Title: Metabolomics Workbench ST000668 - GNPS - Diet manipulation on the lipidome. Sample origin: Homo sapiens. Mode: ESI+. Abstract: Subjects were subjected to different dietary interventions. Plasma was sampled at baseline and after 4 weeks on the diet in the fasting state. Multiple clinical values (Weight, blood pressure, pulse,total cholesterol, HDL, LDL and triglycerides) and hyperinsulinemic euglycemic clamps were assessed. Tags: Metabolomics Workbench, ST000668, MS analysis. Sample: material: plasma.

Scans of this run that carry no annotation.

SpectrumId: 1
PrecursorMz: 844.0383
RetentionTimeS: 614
ms2:
- [184.0733, 3]
- [509.4537, 27]
- [521.4523, 4]
- [523.4695, 16]
- [535.4670, 32]
- [537.4816, 12]
- [549.4836, 29]
- [563.4980, 28]
- [577.5185, 6]
- [808.5759, 8]
- [808.7332, 100]

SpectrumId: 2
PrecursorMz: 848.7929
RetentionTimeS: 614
ms2:
- [509.4540, 12]
- [523.4697, 9]
- [535.4683, 14]
- [537.4855, 6]
- [547.4705, 16]
- [548.4742, 53]
- [549.4814, 100]
- [550.4893, 88]
- [551.4933, 96]
- [552.5047, 13]
- [553.5074, 13]
- [563.5013, 15]
- [573.4849, 18]
- [574.4891, 72]
- [575.4943, 99]
- [576.5046, 54]
- [577.5086, 69]
- [578.5204, 4]
- [579.5210, 6]
- [601.5164, 9]
- [602.5208, 43]
- [603.5239, 59]
- [605.5380, 5]
- [808.5796, 6]
- [808.7346, 58]
- [813.7167, 7]
- [831.7312, 34]
- [844.7347, 7]
- [846.0415, 7]

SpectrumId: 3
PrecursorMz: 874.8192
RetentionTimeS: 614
ms2:
- [263.2359, 4]
- [264.2396, 3]
- [573.4843, 11]
- [574.4883, 28]
- [575.4959, 77]
- [576.5024, 95]
- [577.5057, 100]
- [578.5186, 11]
- [579.5224, 11]
- [599.4997, 25]
- [600.5035, 68]
- [601.5070, 87]
- [602.5193, 21]
- [603.5228, 25]
- [839.7361, 7]
- [856.7408, 2]
- [857.7451, 75]
- [871.9675, 6]

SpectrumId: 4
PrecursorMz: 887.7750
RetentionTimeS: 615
ms2:
- [59.0625, 6]
- [263.2345, 3]
- [264.2405, 2]
- [573.4826, 6]
- [574.4858, 21]
- [575.4958, 48]
- [576.5042, 92]
- [577.5073, 100]
- [578.5187, 9]
- [579.5207, 9]
- [590.5162, 2]
- [599.5009, 14]
- [600.5035, 56]
- [601.5074, 69]
- [602.5182, 15]
- [603.5213, 18]
- [839.7336, 4]
- [857.7446, 21]
- [874.7706, 34]
- [887.7745, 64]

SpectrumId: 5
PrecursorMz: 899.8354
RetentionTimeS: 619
ms2:
- [261.2200, 4]
- [263.2358, 4]
- [265.2512, 3]
- [337.2717, 3]
- [339.2880, 5]
- [340.2911, 3]
- [550.4866, 2]
- [574.4861, 2]
- [575.4997, 15]
- [576.5036, 23]
- [577.5151, 7]
- [578.5187, 11]
- [597.4832, 4]
- [598.4877, 7]
- [599.4984, 72]
- [600.5017, 92]
- [601.5139, 78]
- [602.5166, 93]
- [603.5314, 30]
- [604.5334, 45]
- [625.5156, 16]
- [626.5191, 31]
- [627.5297, 3]
- [628.5339, 5]
- [864.7469, 13]
- [881.7506, 3]
- [882.7548, 100]
- [896.8991, 7]

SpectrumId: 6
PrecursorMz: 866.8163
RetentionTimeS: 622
ms2:
- [88.1127, 3]
- [339.2889, 2]
- [561.4837, 36]
- [563.4971, 46]
- [565.5137, 3]
- [573.4835, 6]
- [575.4969, 22]
- [577.5134, 3]
- [587.4974, 23]
- [589.5153, 8]
- [601.5147, 27]
- [603.5285, 10]
- [843.7295, 5]
- [860.7620, 100]
- [866.8054, 13]

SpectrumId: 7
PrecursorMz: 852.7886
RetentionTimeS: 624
ms2:
- [521.4517, 3]
- [523.4677, 55]
- [549.4837, 82]
- [550.4869, 5]
- [551.4934, 24]
- [552.4917, 13]
- [553.4977, 9]
- [554.5074, 5]
- [555.5099, 3]
- [571.4585, 2]
- [576.4974, 4]
- [577.5134, 66]
- [578.5081, 13]
- [579.5150, 12]
- [580.5230, 5]
- [581.5281, 3]
- [605.5318, 2]
- [606.5389, 3]
- [607.5399, 2]
- [822.7465, 62]
- [827.7017, 100]
- [852.7763, 97]

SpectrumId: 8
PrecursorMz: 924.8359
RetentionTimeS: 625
ms2:
- [203.1780, 4]
- [265.2504, 3]
- [269.2252, 4]
- [287.2354, 7]
- [295.2408, 2]
- [313.2535, 9]
- [337.2717, 2]
- [339.2879, 11]
- [575.4996, 10]
- [577.5151, 46]
- [599.4984, 4]
- [601.5153, 32]
- [603.5304, 100]
- [623.4994, 6]
- [625.5149, 93]
- [627.5299, 26]
- [629.5456, 3]
- [651.5307, 50]
- [886.7762, 8]
- [889.7548, 5]
- [892.8193, 4]
- [907.7689, 69]
- [921.8279, 6]

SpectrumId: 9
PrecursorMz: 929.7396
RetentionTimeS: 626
ms2:
- [265.2496, 1]
- [269.2245, 1]
- [287.2349, 1]
- [313.2583, 2]
- [339.2866, 4]
- [575.4999, 3]
- [577.5132, 15]
- [599.4968, 1]
- [601.5135, 9]
- [603.5298, 31]
- [623.4979, 2]
- [625.5137, 29]
- [627.5287, 9]
- [629.5440, 1]
- [651.5291, 15]
- [889.7536, 1]
- [907.7673, 12]
- [924.7928, 50]
- [929.7505, 100]

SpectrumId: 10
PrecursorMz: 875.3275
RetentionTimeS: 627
ms2:
- [263.2364, 5]
- [265.2519, 3]
- [313.2727, 3]
- [339.2880, 2]
- [575.4968, 94]
- [576.5013, 56]
- [577.5119, 86]
- [578.5161, 50]
- [601.5122, 100]
- [602.5169, 62]
- [603.5300, 12]
- [604.5320, 11]
- [840.7440, 3]
- [857.7517, 7]
- [858.7549, 21]
- [872.9785, 4]

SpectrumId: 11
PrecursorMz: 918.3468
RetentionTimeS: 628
ms2:
- [611.9207, 3]
- [612.8811, 38]
- [613.8859, 96]
- [614.8940, 40]
- [615.5079, 6]
- [615.8909, 6]
- [889.7918, 2]
- [915.4025, 4]
- [918.3413, 100]

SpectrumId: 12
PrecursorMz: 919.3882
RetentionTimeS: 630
ms2:
- [611.8751, 6]
- [612.8817, 9]
- [613.8877, 66]
- [614.8904, 100]
- [615.8961, 7]
- [915.8054, 2]
- [916.3326, 10]

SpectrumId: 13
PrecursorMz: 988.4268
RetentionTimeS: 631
ms2:
- [88.1130, 16]
- [603.5313, 4]
- [651.5278, 3]
- [906.7524, 2]
- [933.7828, 3]
- [950.8084, 30]
- [958.8691, 82]
- [959.3679, 6]
- [988.4216, 100]

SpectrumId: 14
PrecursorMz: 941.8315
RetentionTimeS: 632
ms2:
- [59.0626, 7]
- [605.8345, 4]
- [606.8406, 4]
- [607.8510, 3]
- [608.8536, 4]
- [609.8617, 2]
- [610.8674, 2]
- [905.7485, 100]
- [910.2927, 18]
- [910.7823, 5]
- [941.8188, 55]

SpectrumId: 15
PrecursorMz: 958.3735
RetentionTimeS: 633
ms2:
- [59.0623, 3]
- [88.1128, 4]
- [102.1280, 15]
- [605.8391, 3]
- [606.8405, 4]
- [607.8403, 2]
- [608.8558, 3]
- [609.8633, 3]
- [610.8659, 3]
- [905.7486, 100]
- [910.2969, 18]
- [910.7743, 2]
- [941.8186, 99]
- [942.3450, 5]
- [958.3646, 22]

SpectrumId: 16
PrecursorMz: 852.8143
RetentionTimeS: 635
ms2:
- [369.3513, 9]
- [551.5002, 15]
- [552.5049, 47]
- [553.5079, 46]
- [577.5167, 21]
- [578.5203, 82]
- [579.5229, 100]
- [714.6132, 4]
- [835.7626, 2]

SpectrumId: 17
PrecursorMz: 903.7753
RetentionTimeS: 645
ms2:
- [576.5019, 2]
- [577.5138, 2]
- [578.5180, 4]
- [601.5147, 9]
- [602.5186, 20]
- [603.5303, 54]
- [604.5330, 100]
- [605.5465, 9]
- [606.5485, 19]
- [629.5446, 3]
- [630.5492, 8]
- [886.7870, 9]
- [900.9125, 2]

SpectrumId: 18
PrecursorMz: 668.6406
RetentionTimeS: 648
ms2:
- [147.1161, 2]
- [161.1313, 2]
- [369.3500, 42]
- [370.3539, 100]
- [371.3573, 71]

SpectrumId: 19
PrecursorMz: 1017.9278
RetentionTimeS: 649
ms2:
- [303.2267, 3]
- [369.3496, 42]
- [370.3528, 5]
- [371.3560, 4]
- [668.6178, 4]
- [671.5684, 100]
- [1017.9265, 56]

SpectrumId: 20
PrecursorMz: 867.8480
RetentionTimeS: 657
ms2:
- [369.3492, 3]
- [578.6793, 2]
- [579.5292, 80]
- [580.5330, 100]
- [582.1065, 2]
- [865.0327, 3]

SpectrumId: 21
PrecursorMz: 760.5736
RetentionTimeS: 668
ms2:
- [165.0880, 5]
- [184.0711, 44]
- [185.0764, 3]
- [205.1207, 2]
- [401.3379, 3]
- [429.3699, 73]
- [478.3861, 69]
- [760.5789, 100]

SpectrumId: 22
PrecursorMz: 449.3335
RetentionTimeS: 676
ms2:
- [59.0622, 50]
- [149.0222, 3]
- [149.0949, 3]
- [151.0742, 53]
- [159.1147, 2]
- [165.0900, 3]
- [177.0898, 25]
- [189.1278, 3]
- [191.1060, 26]
- [192.0804, 3]
- [205.1230, 19]
- [209.0819, 3]
- [219.1358, 5]
- [281.1658, 3]
- [302.1378, 2]
- [303.2268, 2]
- [393.1980, 2]
- [393.2183, 4]
- [393.2879, 10]
- [397.3457, 3]
- [398.3822, 4]
- [414.0331, 2]
- [415.2084, 4]
- [415.2690, 23]
- [415.3550, 100]
- [417.8015, 3]
- [449.3325, 8]

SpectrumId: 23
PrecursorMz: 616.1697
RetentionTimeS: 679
ms2:
- [102.1291, 2]
- [147.1148, 2]
- [149.1321, 1]
- [161.1309, 3]
- [175.1485, 2]
- [201.1619, 2]
- [203.1761, 1]
- [215.1773, 2]
- [257.2231, 1]
- [261.2543, 1]
- [285.2509, 2]
- [315.3024, 2]
- [352.3535, 1]
- [397.1687, 2]
- [397.3056, 12]
- [397.3792, 48]
- [415.3036, 1]
- [457.3439, 1]
- [498.1418, 2]
- [557.1570, 18]
- [616.1714, 100]

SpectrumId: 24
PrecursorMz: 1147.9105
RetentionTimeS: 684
ms2:
- [453.3310, 1]
- [468.3551, 5]
- [478.3858, 2]
- [601.5129, 3]
- [603.5324, 1]
- [615.4703, 1]
- [631.4656, 6]
- [685.5483, 2]
- [687.6237, 4]
- [689.6394, 3]
- [701.5430, 6]
- [703.5594, 7]
- [969.8769, 1]
- [979.8030, 14]
- [986.9055, 18]
- [1076.8306, 1]
- [1144.2328, 1]
- [1147.9180, 100]

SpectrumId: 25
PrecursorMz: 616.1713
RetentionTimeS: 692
ms2:
- [102.1257, 1]
- [497.3752, 1]
- [498.1482, 2]
- [557.1600, 14]
- [599.4248, 1]
- [616.1730, 100]

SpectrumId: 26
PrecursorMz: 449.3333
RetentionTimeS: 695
ms2:
- [59.0624, 100]
- [130.1582, 69]
- [149.0238, 3]
- [449.3343, 30]

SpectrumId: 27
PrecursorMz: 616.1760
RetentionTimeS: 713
ms2:
- [233.1748, 1]
- [498.1473, 2]
- [557.1580, 17]
- [565.3295, 1]
- [571.9495, 1]
- [599.4373, 1]
- [616.1729, 100]

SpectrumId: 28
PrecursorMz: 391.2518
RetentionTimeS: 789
ms2:
- [71.0868, 2]
- [149.0229, 100]
- [167.0330, 11]
- [279.1578, 6]

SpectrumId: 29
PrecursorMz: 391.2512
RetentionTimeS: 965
ms2:
- [71.0868, 2]
- [149.0231, 100]
- [167.0332, 11]
- [279.1580, 6]

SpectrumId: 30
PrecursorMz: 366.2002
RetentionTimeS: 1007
ms2:
- [88.1128, 17]
- [201.0410, 2]
- [219.0558, 13]
- [220.9705, 4]
- [279.0914, 100]
- [331.2670, 3]
- [349.2927, 4]
- [366.1974, 20]

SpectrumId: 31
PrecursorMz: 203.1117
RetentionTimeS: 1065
ms2:
- [59.0635, 3]
- [82.9994, 3]
- [101.0089, 13]
- [119.0190, 39]
- [129.1413, 4]
- [137.0289, 24]
- [143.0512, 5]
- [161.0414, 4]
- [161.0636, 62]
- [161.0942, 10]
- [173.1056, 3]
- [179.0375, 32]
- [179.0751, 100]
- [203.1113, 64]

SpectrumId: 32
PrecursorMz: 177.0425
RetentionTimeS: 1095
ms2:
- [54.9946, 15]
- [56.9683, 32]
- [58.0688, 5]
- [71.9510, 11]
- [76.0786, 3]
- [98.9762, 37]
- [117.0516, 7]
- [118.0873, 18]
- [119.0258, 11]
- [119.0875, 93]
- [121.0724, 15]
- [121.1011, 4]
- [133.0737, 12]
- [134.0924, 15]
- [134.1063, 12]
- [134.9941, 31]
- [135.0649, 8]
- [135.0903, 12]
- [141.0938, 12]
- [149.0242, 39]
- [150.0185, 4]
- [159.1078, 46]
- [177.0451, 100]

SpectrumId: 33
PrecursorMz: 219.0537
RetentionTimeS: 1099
ms2:
- [54.9886, 8]
- [56.9672, 15]
- [71.9526, 8]
- [98.9758, 63]
- [99.9805, 3]
- [116.9854, 43]
- [118.0855, 3]
- [131.0047, 4]
- [134.9960, 36]
- [135.0324, 4]
- [139.9996, 13]
- [153.0050, 9]
- [157.0101, 3]
- [158.0116, 22]
- [158.9940, 4]
- [159.0313, 11]
- [175.0254, 6]
- [175.0617, 3]
- [176.0236, 15]
- [177.0059, 32]
- [177.0422, 100]
- [177.0689, 7]
- [181.0255, 5]
- [191.0532, 4]
- [193.0704, 6]
- [195.0161, 83]
- [195.0530, 97]
- [195.0878, 6]
- [200.0588, 39]
- [200.2369, 8]
- [202.1153, 5]
- [203.1439, 12]
- [209.0330, 8]
- [216.0515, 6]
- [217.0726, 9]
- [219.0527, 8]
